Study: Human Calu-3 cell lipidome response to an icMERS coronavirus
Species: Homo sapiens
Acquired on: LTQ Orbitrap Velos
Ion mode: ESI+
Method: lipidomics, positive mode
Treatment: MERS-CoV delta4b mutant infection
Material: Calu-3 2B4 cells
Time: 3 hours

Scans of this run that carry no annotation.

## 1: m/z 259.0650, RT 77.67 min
60.0200 8
102.9389 4
115.0252 4
122.8605 16
124.0050 27
125.1649 3
125.9766 15
129.0835 4
149.1529 46
155.0622 3
157.1045 18
159.0406 9
169.1885 3
174.1272 13
175.1609 9
186.1150 3
188.1707 10
196.9868 5
199.0548 18
200.1017 18
201.1604 20
204.0374 6
217.2054 57
217.8367 13
228.9744 10
232.2124 5
241.1732 100

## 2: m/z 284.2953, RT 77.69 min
97.1165 2
122.9746 3
137.0649 2
141.1179 1
155.9033 2
164.1749 2
168.1469 2
169.0571 1
192.2341 2
193.1308 2
197.1331 2
211.1294 2
213.2002 4
224.1890 6
225.1743 4
226.2294 1
227.0392 2
238.2090 2
239.1011 2
242.1773 2
243.1272 4
247.2860 3
248.2645 4
249.2457 22
252.3051 2
266.2510 19
267.2591 53
284.2915 100

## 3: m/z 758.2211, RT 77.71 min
109.8548 2
123.0821 2
144.1598 1
147.0650 4
149.0448 17
184.0733 100
221.0844 10
225.0443 6
239.0964 2
281.0512 25
285.0103 3
299.0622 17
326.9644 2
341.0171 16
344.9737 3
355.0705 12
359.0287 14
365.9225 1
387.3692 1
395.7250 2
415.0370 15
429.0892 3
432.8012 2
475.0045 2
560.0774 1
560.1420 1
633.7494 1
675.8589 2

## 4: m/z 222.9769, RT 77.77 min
83.0874 3
95.0558 7
95.9954 4
97.0393 3
119.0325 3
121.1347 4
123.0549 11
125.1057 7
135.0691 12
137.0102 4
139.1843 7
147.1170 10
148.9792 7
154.1174 4
163.1360 19
163.9625 3
165.1419 13
166.0764 4
167.1598 7
177.1547 11
181.1269 13
182.0201 26
187.0728 4
195.2236 14
204.1724 3
205.1461 100
206.1714 7
207.0860 18

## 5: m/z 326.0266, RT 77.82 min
222.9942 3
223.9785 3
224.9790 33
248.9738 1
266.0054 42
266.9895 100
284.9999 1

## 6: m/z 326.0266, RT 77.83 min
99.1037 1
109.0165 2
121.0155 1
138.1362 3
167.1914 3
182.0557 2
183.1754 4
209.1504 1
214.1385 2
216.1418 2
235.2180 2
238.1574 3
243.1763 2
250.3021 1
251.0876 6
252.1638 4
266.0050 100
266.9772 44
268.1380 7
281.0447 2
282.0992 2
283.1732 3
285.0971 5
290.3631 3
298.1824 2
308.3007 29
309.2950 15
312.2022 2

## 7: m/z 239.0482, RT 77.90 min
109.0763 1
116.9679 25
117.9712 9
124.1125 2
125.0964 1
133.0860 3
134.9787 2
138.0005 58
138.1272 2
138.9840 4
139.1116 1
156.0113 5
162.0006 31
164.1465 2
179.0270 100
179.1173 2
180.0112 6
180.9952 42
181.0844 2
182.1539 12
195.0359 4
196.0397 30
196.1690 4
197.0408 74
213.0405 1
221.1147 2
221.2029 3
222.1848 5

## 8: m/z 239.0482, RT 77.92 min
89.0417 5
99.0410 2
111.0155 3
123.0951 2
124.0259 2
125.0589 2
133.0532 6
137.0099 2
141.0804 2
143.0568 2
151.0891 3
164.0990 4
175.2181 7
177.1535 5
178.1008 4
178.9826 100
180.0363 2
181.0405 4
182.1589 5
193.1719 5
195.2225 7
196.0047 21
197.0381 56
203.1724 7
207.1218 2
211.1031 5
221.0944 58
222.1834 13

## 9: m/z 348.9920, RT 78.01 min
161.0954 27
171.1357 41
200.2281 38
207.9428 39
250.1174 30
288.9821 100

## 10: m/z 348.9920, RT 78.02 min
125.0222 5
139.0421 4
155.1589 4
167.0293 9
178.9337 3
187.1083 14
193.0768 4
195.1285 6
199.1684 4
209.1953 6
211.1159 5
213.1248 4
219.2637 4
233.0869 4
249.2692 6
264.1029 6
264.9872 6
273.1696 7
279.1248 5
289.0037 15
291.1374 15
303.3361 9
313.3223 15
320.3517 4
321.3029 4
331.2598 100
332.3277 14
340.3703 12

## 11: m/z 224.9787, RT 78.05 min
83.0905 3
109.1011 7
123.0779 5
124.0330 4
138.1287 4
149.0836 4
151.1034 8
153.0389 4
155.0020 3
161.1344 4
164.1397 4
165.0778 10
167.0438 8
168.0989 10
169.0647 3
179.0588 32
180.1865 3
181.2171 6
182.9603 24
183.9199 6
189.1532 12
197.1014 17
206.2212 3
207.1121 100
208.1664 13
209.0309 3
210.1241 3
210.8614 3

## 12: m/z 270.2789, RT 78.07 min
116.1200 5
124.1154 7
126.8917 6
140.1866 5
155.0992 5
185.0048 8
188.0970 10
189.1831 4
192.2177 6
196.2377 10
197.0444 8
210.1318 13
211.1320 9
212.2184 20
213.1390 12
224.2666 6
225.2314 6
226.1516 7
227.0787 6
228.1900 30
229.0264 9
234.2479 22
235.2646 20
243.1761 6
252.2507 100
253.1331 85
254.0168 5
255.1576 7

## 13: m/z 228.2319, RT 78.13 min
102.0851 2
111.0852 4
114.1484 3
116.0822 5
125.0205 6
127.1119 3
128.0566 49
140.1743 9
142.1571 2
143.1258 4
152.0303 3
157.1705 3
164.0244 3
167.9924 22
168.9678 6
170.1030 26
175.1805 8
181.2119 4
182.9970 12
184.1381 6
186.0276 26
187.9365 4
192.1043 13
193.1696 10
200.1736 4
210.1601 100
211.1552 58
212.0647 12

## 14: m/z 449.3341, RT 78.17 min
85.0714 13
86.0630 8
100.0340 9
141.0610 44
142.1269 40
143.1469 7
178.9621 8
290.2830 25
291.1558 27
295.2182 4
296.2940 5
307.2878 7
308.2563 9
309.2978 25
319.3346 6
338.2678 4
367.2030 6
373.3929 6
382.8007 4
389.2303 27
391.3106 25
392.3922 7
407.3675 9
413.4398 11
421.3147 4
431.3706 100
432.3242 24
433.2925 15

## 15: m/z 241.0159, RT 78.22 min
81.0674 1
97.0942 1
108.9962 3
111.0074 4
113.0883 1
136.9782 2
139.1271 2
143.0555 1
149.0496 3
153.1300 2
163.1171 2
165.1698 2
167.2137 2
179.0821 4
180.2104 5
181.0116 99
181.9728 100
183.1003 11
184.0032 2
185.2097 1
195.1920 3
197.1367 2
199.1147 6
205.2450 8
206.2031 2
209.1743 2
213.1074 3
223.2299 45

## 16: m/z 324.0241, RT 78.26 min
222.9767 20
264.0031 46
264.9871 100
265.9892 4

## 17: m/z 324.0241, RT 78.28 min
163.1718 3
175.1835 4
179.0698 9
180.0982 12
198.2059 4
208.1758 3
210.1668 5
234.1851 4
236.1906 9
241.1426 3
250.1331 4
252.1774 4
261.1765 9
263.1381 8
264.0362 91
264.9864 100
266.0585 21
267.1103 15
278.2821 7
281.0929 6
282.1660 14
287.2233 4
289.2592 7
295.2709 3
296.3280 10
305.2966 33
306.3065 56
307.1962 24

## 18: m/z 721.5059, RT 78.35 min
163.8831 12
184.0706 100
397.2711 11
411.2037 10
443.3399 18
487.4262 14
539.5045 16
543.3994 11
564.4626 10
597.4847 16
633.3687 17
636.3375 13
637.1067 16
640.3770 18
647.5042 10
661.2794 43
662.3142 12
663.3903 28
676.8641 10
678.6026 11
680.6262 12
685.4829 17
690.1424 10
692.1210 12
703.5781 84
704.8085 37
705.5803 14
713.3367 14

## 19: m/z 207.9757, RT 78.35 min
91.0159 1
144.1913 1
161.7964 1
166.0584 1
166.0864 3
166.1237 1
176.0760 1
190.1204 1
190.1594 1
207.9761 100

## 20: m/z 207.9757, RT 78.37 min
85.0513 5
112.0491 11
116.0509 39
128.9824 11
134.0377 8
148.0028 33
150.0635 23
151.1580 62
152.1292 27
164.0875 56
165.1657 41
166.1212 53
167.0726 23
180.2159 39
190.1821 100
191.1475 73
193.9907 4
200.0439 14

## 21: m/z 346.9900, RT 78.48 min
95.1300 8
109.1461 10
151.1550 8
161.1276 18
165.2005 6
174.2209 4
177.1024 15
179.2069 5
193.0143 7
207.1561 5
210.8285 7
215.0694 12
220.1112 7
241.1725 7
248.2770 5
259.2128 14
267.2884 10
287.1218 20
289.2124 10
290.2912 15
304.2576 5
305.1306 29
306.0310 5
311.2513 17
312.2884 6
329.3071 100
330.0648 9
345.3461 13

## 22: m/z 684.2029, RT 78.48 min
92.9306 5
95.8776 5
117.9352 5
133.0849 6
147.0669 7
149.0454 23
221.0849 46
225.0433 22
239.0963 8
254.2703 6
266.9986 10
281.0508 18
285.0112 18
299.0639 14
320.6710 5
325.8493 5
341.0179 100
355.0703 71
359.0292 64
368.1516 7
400.9839 17
415.0359 6
429.0897 38
475.0015 10
529.3614 6
538.2885 5
625.2350 5

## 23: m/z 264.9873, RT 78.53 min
95.0854 2
97.1011 2
109.1011 2
111.1169 2
123.1167 1
135.1170 1
137.1324 1
149.1330 2
163.1485 1
207.0034 1
221.9927 6
222.9770 100
223.9783 73
224.9791 26
247.2423 6
247.9729 2
264.9872 80

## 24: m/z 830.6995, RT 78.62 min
183.9724 100
287.0412 2
309.3061 2
455.4432 1
529.6331 1
537.4852 2
542.3541 3
572.8624 2
574.5205 2
599.4629 2
663.3119 2
673.3527 2
689.7723 12
699.7233 2
700.6925 1
710.4719 2
743.5634 2
748.4629 1
766.9752 1
771.4068 19
772.6473 3
773.4059 4
780.5461 2
786.4889 2
787.7325 4
788.9390 5
812.9129 9
813.8371 7

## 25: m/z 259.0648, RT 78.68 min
132.0113 7
135.0667 5
138.9533 6
143.1848 5
150.9251 9
156.8066 23
175.0131 31
179.1333 4
185.0753 6
185.7789 8
190.0029 3
198.1130 7
199.0878 24
200.1047 6
201.1841 27
203.2485 12
213.1001 14
214.1174 11
216.9989 100
218.2482 15
231.1963 10
235.1048 8
241.1142 54
242.1583 50
244.1932 6

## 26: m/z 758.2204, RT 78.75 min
96.1279 2
108.9708 2
125.0001 4
147.0656 7
149.0449 23
167.0554 3
184.0736 100
217.8881 2
221.0847 12
225.0431 10
239.0957 6
266.9988 3
273.8983 2
276.0479 2
281.0514 29
285.0102 5
299.0624 20
326.9666 5
341.0178 19
344.9779 7
355.0691 4
359.0290 16
400.9855 4
415.0378 6
492.2093 2
542.8667 2
556.4872 2
746.2428 2

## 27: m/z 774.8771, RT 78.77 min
120.9661 2
124.9994 1
164.0086 2
184.0735 89
185.0803 1
633.5229 2
731.4975 3
732.4958 1
774.8782 100

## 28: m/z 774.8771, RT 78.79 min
183.9693 100
184.9658 5
278.1257 4
385.4254 5
390.3721 18
391.3456 8
414.2738 10
491.4370 4
518.3430 4
565.5556 3
633.7061 26
634.6641 4
651.7548 6
687.9186 5
689.9818 8
700.7249 4
709.5193 4
715.0391 13
716.5103 13
717.5389 5
731.5552 77
732.6454 29
735.7780 7
738.6755 5
739.8204 4
755.6381 6
756.6569 18
757.6701 17

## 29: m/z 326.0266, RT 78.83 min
222.9943 3
223.9784 3
224.9790 33
248.9734 1
266.0055 40
266.9895 100

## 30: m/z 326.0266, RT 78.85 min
109.0112 1
111.1024 2
142.0005 1
144.1633 2
165.0425 2
170.1197 3
180.9550 2
189.9791 2
202.1778 2
209.2148 2
224.2402 3
251.1512 2
263.3171 1
265.9789 100
266.9560 38
268.1936 8
280.2379 6
281.2000 3
282.1243 1
283.1161 2
284.2100 4
290.3004 4
291.2947 2
294.3211 3
307.3361 3
308.2061 46
309.2919 15
318.2919 2

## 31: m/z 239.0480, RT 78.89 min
98.0955 3
116.9680 43
117.9714 15
118.9749 3
120.9743 3
124.1116 3
125.0963 2
138.0005 100
138.1280 4
138.9847 7
139.1119 4
139.9706 2
156.0112 8
162.0006 38
163.9682 3
164.1428 3
179.0271 67
180.0114 9
180.9952 52
181.0855 3
182.1539 19
195.0370 5
196.0395 25
196.1702 4
197.0412 63
221.1674 2
221.2018 3
222.1862 6

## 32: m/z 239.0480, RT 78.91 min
85.1222 1
98.9606 1
109.0451 2
112.9980 1
124.1444 3
133.0100 10
137.1215 1
138.0589 1
139.1009 2
151.0729 3
165.1412 2
178.1196 2
179.0333 100
179.9958 4
180.9989 6
182.0214 9
193.2078 6
195.0081 2
196.1494 15
196.9587 31
203.1624 2
211.2055 1
221.1181 50
222.1665 9

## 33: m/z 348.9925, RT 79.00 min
95.0843 43
109.1013 48
220.9388 39
222.1399 33
288.9821 100
298.8444 39
307.1226 38
314.0831 34
333.2722 34

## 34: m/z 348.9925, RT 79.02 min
111.1268 3
133.0437 4
179.0355 8
179.8743 3
187.1690 7
195.2451 8
222.1918 3
235.1420 8
241.2251 3
242.9688 3
246.1223 2
249.1398 2
250.2169 3
253.2963 4
265.2824 3
266.9726 7
289.0562 30
290.0372 5
291.1295 20
294.2357 3
296.2573 2
297.2307 3
299.2604 4
307.2321 4
317.2499 3
321.3453 4
331.2388 100
332.2686 7

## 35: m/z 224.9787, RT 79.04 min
95.0461 2
97.1015 3
109.0806 2
116.0424 2
123.1621 10
123.9875 2
125.1263 3
137.1239 3
141.1751 3
149.0333 7
151.1930 9
156.1841 2
164.1241 7
165.1444 25
167.0922 5
168.2065 15
169.1202 5
171.0924 3
179.0365 20
179.8098 2
183.1362 16
184.0403 18
189.1453 11
190.0684 2
197.0654 6
198.0312 2
207.1290 100
208.1651 27

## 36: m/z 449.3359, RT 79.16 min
85.1222 23
141.0724 32
142.0822 35
143.1345 8
149.0539 8
179.0796 11
211.2355 9
251.2097 7
275.1487 7
287.1169 9
289.2438 25
290.1385 48
291.2116 61
307.3121 11
308.2128 7
309.3193 21
321.2753 6
343.2541 11
361.3298 14
389.2892 52
391.2054 38
392.0578 10
392.9986 8
405.1362 13
413.4605 13
431.4713 100
432.4837 32
433.2197 15

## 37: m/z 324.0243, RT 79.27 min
222.9768 19
264.0033 46
264.9872 100
265.9892 4

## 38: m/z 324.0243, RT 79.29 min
180.0500 11
193.2272 5
207.0755 5
209.1411 4
210.1361 4
213.0134 6
221.1801 4
236.1911 8
247.2547 4
251.2776 5
261.2758 5
263.0782 5
264.0031 83
264.9833 100
266.0738 30
278.3424 4
279.1425 4
280.1459 4
281.0857 7
282.0891 9
284.0681 7
288.2246 5
289.1381 7
296.2303 13
305.2848 30
306.3659 79
307.2130 23
308.1554 4

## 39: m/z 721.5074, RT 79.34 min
183.9304 44
185.1584 20
357.1804 14
403.2220 16
450.3558 15
483.7368 15
505.6654 14
513.4925 15
535.5557 15
597.6675 21
603.7195 14
604.5837 15
615.6617 24
617.5234 22
623.5023 16
636.1807 13
639.7117 18
650.6654 13
659.5440 13
661.5160 38
662.4242 29
663.8298 29
665.2852 17
675.9045 18
703.5381 100
704.6788 58
705.5895 18
713.5633 14

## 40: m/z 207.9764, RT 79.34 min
98.0964 1
100.9088 1
125.8288 1
134.8661 1
148.1127 2
151.1239 1
166.0860 3
168.0220 1
190.1227 2
190.1604 1
207.9762 100

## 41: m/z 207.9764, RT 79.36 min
58.0290 7
72.0657 7
98.9309 3
110.0799 8
116.0151 25
120.0269 5
121.0342 15
121.9517 7
126.1291 4
138.1834 28
148.0424 3
148.9738 5
149.9565 10
150.9905 6
152.0410 23
164.0844 44
164.9910 30
166.0188 100
167.0060 16
173.1247 9
180.2138 41
190.0410 49
191.0300 94
191.8647 10

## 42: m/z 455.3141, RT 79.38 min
213.1302 7
223.0953 10
233.0204 8
266.2729 6
267.1159 10
281.0925 7
325.2578 11
329.2690 30
330.2444 9
339.2740 7
359.2966 8
365.2603 7
367.0672 15
370.0703 15
371.2308 19
373.0053 8
381.3285 11
384.3322 7
395.1980 40
396.1729 26
397.3062 14
409.3433 22
412.2474 7
413.1489 12
419.3484 28
437.3869 100
438.4109 39
447.2587 15

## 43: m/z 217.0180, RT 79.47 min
110.9908 6
114.9378 6
117.0165 3
121.1336 7
122.9769 3
129.1231 11
130.1495 6
132.9111 3
141.0063 4
145.0070 5
146.1657 4
153.1962 3
155.0150 64
157.0329 86
157.9516 24
159.1070 17
171.0898 3
173.0814 73
174.1034 14
175.2138 13
176.0744 12
181.1234 3
182.0594 2
183.1750 13
188.1712 5
189.1925 5
198.1428 5
199.0876 100

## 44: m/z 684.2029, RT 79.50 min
133.0851 6
149.0449 26
166.1102 5
221.0845 55
225.0433 28
239.0942 10
266.9958 9
281.0518 23
285.0113 13
299.0606 11
322.2428 6
341.0173 100
355.0695 71
359.0282 71
384.4116 5
400.9814 18
429.0894 40
569.4036 15

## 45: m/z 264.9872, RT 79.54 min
95.0851 2
97.1011 2
109.1012 2
111.1166 2
121.1011 1
123.1160 1
135.1173 2
149.1320 1
163.1486 1
207.0035 1
221.9930 8
222.9771 100
223.9783 78
224.9792 26
247.2427 7
247.9723 2
264.9873 81

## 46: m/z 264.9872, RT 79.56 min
81.0359 4
95.0617 6
97.1167 4
109.0983 5
111.1173 5
121.1496 2
123.1013 7
125.1238 4
135.0717 9
137.0880 5
141.1641 2
149.0847 6
150.0231 2
151.0914 8
163.2058 5
167.1979 3
181.0482 6
191.2198 6
193.0750 2
195.1547 2
205.0646 7
207.1825 4
208.1547 2
223.2037 2
229.2512 2
246.2559 4
247.2308 100
248.2378 2

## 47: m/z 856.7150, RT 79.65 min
183.9977 100
185.0252 2
573.9318 2
574.6921 8
592.7075 4
599.7051 5
600.6228 10
601.6850 2
655.4619 2
673.6165 3
700.5549 2
714.9103 3
715.7589 3
717.4913 3
750.1656 2
769.0518 4
769.6884 4
771.8760 2
774.6887 3
796.8320 6
797.7533 26
798.8961 7
809.6649 3
827.3616 3
838.1738 3
838.9050 11
839.8253 8
840.5225 2

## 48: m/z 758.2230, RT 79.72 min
132.8399 2
147.0656 6
149.0448 18
175.8050 2
184.0734 100
207.0329 4
221.0843 16
225.0430 10
239.0949 5
281.0509 33
285.0089 5
299.0617 22
326.9647 4
341.0179 25
344.9765 6
355.0699 15
356.7675 2
359.0282 17
364.7059 3
406.7152 2
415.0369 19
429.0879 4
458.0670 2
467.2124 2
475.0012 4
698.4739 2

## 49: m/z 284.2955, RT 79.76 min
96.0968 2
127.1551 4
137.1228 4
141.0448 2
151.1187 2
158.1883 2
168.1382 2
179.1926 2
183.1964 2
184.1674 2
187.1222 2
192.2458 2
200.1740 4
203.0126 2
210.1534 3
214.2578 3
223.1726 2
224.0936 7
225.1183 6
229.1215 2
238.2551 2
242.2591 3
247.2701 2
248.2293 4
266.2757 24
267.2811 72
268.1958 5
284.2926 100

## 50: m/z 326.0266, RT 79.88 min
94.8842 2
100.0724 3
137.9653 3
178.1277 2
182.0930 2
183.0487 7
196.1833 2
205.0725 2
224.2630 2
228.2451 3
237.1670 2
241.1504 2
245.0817 3
252.3041 3
253.2310 2
264.1964 3
265.2423 3
265.9584 100
267.0339 67
268.2689 5
280.8134 5
282.1362 3
283.2752 3
284.1657 14
291.2280 4
307.1865 23
308.2210 42
309.3029 13

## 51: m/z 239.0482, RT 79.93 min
89.0504 3
113.0522 2
124.1359 5
132.9521 6
138.0906 3
139.0249 4
142.8384 2
151.1336 3
165.1867 5
178.1654 4
178.9698 100
179.9055 5
181.0355 3
182.0974 9
193.1589 6
194.0806 2
195.0587 5
196.0388 16
196.9901 38
203.2175 3
211.0953 2
220.2291 1
221.1909 34
222.0655 13
